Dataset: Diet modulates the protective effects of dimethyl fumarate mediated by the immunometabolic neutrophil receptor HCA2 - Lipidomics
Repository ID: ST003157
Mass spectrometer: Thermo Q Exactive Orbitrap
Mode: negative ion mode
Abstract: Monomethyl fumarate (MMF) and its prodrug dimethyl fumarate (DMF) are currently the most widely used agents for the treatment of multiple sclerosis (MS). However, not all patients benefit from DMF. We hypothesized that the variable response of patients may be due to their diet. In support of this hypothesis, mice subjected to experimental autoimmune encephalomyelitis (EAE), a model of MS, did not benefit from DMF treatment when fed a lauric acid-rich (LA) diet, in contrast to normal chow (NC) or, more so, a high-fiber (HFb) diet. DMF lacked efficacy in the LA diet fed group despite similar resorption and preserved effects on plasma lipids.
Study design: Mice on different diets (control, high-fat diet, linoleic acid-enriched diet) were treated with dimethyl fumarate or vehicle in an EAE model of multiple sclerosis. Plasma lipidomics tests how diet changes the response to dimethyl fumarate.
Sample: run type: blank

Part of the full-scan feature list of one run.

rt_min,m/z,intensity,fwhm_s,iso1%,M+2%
30.00,834.557,1.9e4,23,-,-
30.00,957.713,1.8e4,11,-,-
30.03,1218.782,3.7e4,10,-,-
30.03,855.836,2.4e4,12,-,-
30.03,1109.897,2.0e4,21,-,-
30.03,519.150,1.8e4,34,-,-
30.05,1340.747,3.6e4,83,-,-
30.05,1128.899,2.4e4,12,-,-
30.05,1286.773,2.0e4,11,-,-
30.07,647.861,3.7e4,121,-,-
30.07,1250.709,2.8e4,19,-,-
30.07,1038.816,2.4e4,21,101,87
30.07,966.738,2.1e4,21,-,-
30.09,991.809,2.6e4,17,-,-
30.09,1196.738,1.9e4,9,-,-
30.09,804.818,1.7e4,15,-,-
30.12,962.831,4.7e4,59,-,-
30.12,788.813,2.0e4,25,-,-
30.14,480.955,2.5e4,28,-,-
30.14,964.825,2.3e4,11,-,-
30.14,707.824,2.1e4,8,-,-
30.16,1337.757,2.2e4,11,-,-
30.16,688.742,2.0e4,10,-,-
30.16,835.858,1.9e4,12,-,-
30.18,1071.823,2.8e4,25,-,-
30.18,948.836,2.2e4,11,-,-
30.18,944.855,1.9e4,6,-,-
30.18,971.832,1.9e4,23,-,-
30.18,954.806,1.8e4,9,-,-
30.21,1005.826,2.8e4,18,-,-
30.21,1184.959,2.3e4,10,-,-
30.21,1194.995,2.1e4,16,-,-
30.21,838.081,2.1e4,23,-,-
30.21,674.886,2.1e4,15,-,-
30.21,716.462,2.1e4,16,-,-
30.21,1156.929,2.0e4,20,-,-
30.23,976.848,2.8e4,68,-,-
30.23,818.553,2.5e4,71,-,-
30.23,774.543,2.3e4,41,-,-
30.25,937.838,2.0e4,19,-,-
30.27,987.069,2.3e4,20,-,-
30.27,714.928,2.2e4,32,-,-
30.27,1206.771,2.1e4,30,-,-
30.29,1070.795,2.9e4,73,-,-
30.29,928.680,2.7e4,40,-,-
30.29,1223.024,2.3e4,9,-,-
30.29,1098.865,2.2e4,48,-,-
30.29,1241.022,2.1e4,12,-,-
30.29,891.723,2.1e4,23,-,-
30.29,565.801,2.0e4,13,-,-
30.29,1390.209,2.0e4,16,-,-
30.29,855.618,1.9e4,12,-,-
30.32,1182.723,2.9e4,121,-,-
30.32,719.860,2.6e4,28,-,-
30.32,1100.801,2.2e4,10,-,-
30.32,688.430,2.1e4,15,-,-
30.32,652.838,2.1e4,12,-,-
30.32,1318.696,1.9e4,19,-,-
30.32,650.777,1.7e4,28,-,-
30.32,935.800,1.7e4,15,-,-
30.34,1149.790,3.6e4,250,-,-
30.34,772.884,3.3e4,16,-,-
30.34,806.525,2.7e4,8,-,-
30.34,970.828,2.7e4,51,-,-
30.34,685.866,2.6e4,8,-,-
30.34,809.720,2.5e4,11,-,-
30.34,812.604,2.2e4,52,-,-
30.34,821.499,2.1e4,25,-,-
30.34,492.916,1.9e4,9,-,-
30.36,908.861,2.9e4,16,-,-
30.36,1180.726,1.8e4,9,-,-
30.36,430.067,1.7e4,17,-,-
30.38,1364.794,2.4e4,14,-,-
30.38,1105.813,2.2e4,16,-,-
30.38,848.865,2.2e4,16,-,-
30.38,1192.758,2.1e4,25,-,-
30.38,876.867,2.0e4,11,-,-
30.38,410.813,1.8e4,15,-,-
30.38,435.895,1.7e4,17,-,-
30.40,1201.786,3.7e4,97,-,-
30.40,639.340,2.9e4,122,-,-
30.40,1217.779,2.8e4,32,-,-
30.40,1260.739,2.6e4,19,-,-
30.40,780.879,2.3e4,15,-,-
30.40,1279.084,2.2e4,19,-,-
30.40,1286.774,2.0e4,10,-,-
30.43,827.586,3.0e4,81,-,-
30.43,1128.896,2.2e4,16,-,-
30.43,330.964,2.1e4,18,-,-
30.43,873.620,2.0e4,8,-,-
30.43,846.585,1.8e4,21,-,-
30.43,840.635,1.8e4,19,-,-
30.45,923.824,2.2e4,18,-,-
30.45,572.853,2.1e4,28,-,-
30.47,828.850,2.7e4,29,-,-
30.47,1295.084,2.6e4,51,-,-
30.47,736.830,2.4e4,21,-,-
30.47,528.816,2.1e4,20,-,-
30.47,519.150,2.1e4,23,-,-
30.50,1215.804,2.5e4,54,-,-
30.50,1055.785,2.4e4,25,-,-
30.50,837.751,2.1e4,20,-,-
30.50,1128.750,2.0e4,17,-,-
30.50,1109.897,1.8e4,9,-,-
30.52,760.862,3.1e4,37,-,-
30.52,1059.798,2.8e4,23,-,-
30.52,1366.978,2.6e4,11,-,-
30.52,662.382,2.4e4,13,-,-
30.52,1218.785,2.2e4,25,-,-
30.52,740.894,2.2e4,41,-,-
30.52,502.781,2.1e4,63,-,-
30.52,770.864,2.0e4,8,-,-
30.54,835.856,2.4e4,17,-,-
30.54,1038.812,2.3e4,11,-,-
30.54,964.824,2.2e4,13,-,-
30.54,692.448,2.1e4,48,-,-
30.54,916.854,2.0e4,23,-,-
30.54,916.631,2.0e4,22,-,-
30.54,604.873,1.9e4,15,-,-
30.56,944.855,2.2e4,27,-,-
30.56,783.105,1.9e4,17,-,-
30.56,1202.779,1.9e4,9,-,-
30.56,633.824,1.8e4,16,-,-
30.58,480.954,2.7e4,23,-,-
30.61,1150.798,3.2e4,71,-,-
30.61,497.168,2.4e4,245,-,-
30.61,297.153,2.3e4,114,-,-
30.61,1223.025,2.2e4,16,-,-
30.61,380.921,1.9e4,51,-,-
30.63,840.872,3.2e4,111,-,-
30.63,692.792,2.3e4,73,-,-
30.63,954.807,2.2e4,8,-,-
30.63,465.787,1.8e4,12,-,-
30.65,1037.826,3.0e4,74,-,-
30.65,1466.974,2.9e4,91,-,-
30.65,1240.024,2.4e4,86,-,-
30.65,780.492,2.2e4,27,-,-
30.65,869.849,1.9e4,13,-,-
30.65,479.803,1.7e4,12,-,-
30.67,1666.961,3.2e4,118,-,-
30.67,806.525,2.8e4,303,-,-
30.67,1462.704,2.6e4,12,-,-
30.67,1296.089,2.4e4,15,-,-
30.67,1965.934,2.4e4,17,-,-
30.67,838.080,2.4e4,36,-,-
30.67,740.849,2.1e4,15,-,-
30.67,565.801,1.8e4,19,-,-
30.67,760.780,1.7e4,17,-,-
30.70,1418.764,3.9e4,332,-,-
30.70,937.838,3.0e4,14,-,-
30.70,1123.776,2.5e4,16,-,-
30.70,674.726,2.5e4,32,-,-
30.70,1283.790,2.2e4,16,-,-
30.70,876.870,2.1e4,8,-,-
30.70,1042.810,1.7e4,13,-,-
30.72,707.824,2.7e4,57,-,-
30.72,1318.696,2.2e4,11,-,-
30.74,1191.761,2.2e4,16,-,-
30.74,987.068,2.1e4,30,-,-
30.74,702.105,2.1e4,23,-,-
30.76,718.445,1.8e4,12,-,-
30.79,894.843,3.1e4,32,-,-
30.79,731.835,2.9e4,227,-,-
30.79,992.775,2.7e4,32,-,-
30.79,964.824,2.6e4,12,-,-
30.79,1241.024,2.4e4,26,-,-
30.79,569.855,2.1e4,73,-,-
30.79,1194.996,2.0e4,24,-,-
30.79,834.909,1.9e4,31,-,-
30.79,1061.798,1.9e4,13,-,-
30.79,595.423,1.8e4,12,-,-
30.79,957.871,1.7e4,15,-,-
30.81,770.864,2.0e4,12,-,-
30.81,1417.237,1.8e4,11,-,-
30.83,1269.774,3.1e4,10,-,-
30.83,673.450,1.8e4,13,-,-
30.85,959.712,2.0e4,24,-,-
30.85,379.157,1.9e4,9,-,-
30.88,923.823,2.7e4,26,-,-
30.88,983.788,2.6e4,34,-,-
30.88,572.853,2.1e4,8,-,-
30.90,1060.762,2.7e4,38,-,-
30.90,1192.754,2.4e4,21,-,-
30.90,393.172,2.3e4,102,-,-
30.90,916.631,2.0e4,12,-,-
30.90,688.741,1.8e4,12,-,-
30.92,772.884,3.0e4,40,-,-
30.92,1334.145,2.2e4,34,-,-
30.92,604.873,2.0e4,12,-,-
30.92,634.118,2.0e4,23,-,-
30.94,872.617,3.7e4,51,-,-
30.94,896.838,2.8e4,28,-,-
30.94,729.513,2.3e4,40,-,-
30.94,966.739,1.9e4,15,-,-
30.94,840.636,1.7e4,6,-,-
30.96,1326.732,3.7e4,195,-,-
30.96,1027.831,3.3e4,46,-,-
30.96,1105.812,2.7e4,16,-,-
30.96,1166.791,2.5e4,11,-,-
30.96,928.679,2.2e4,13,-,-
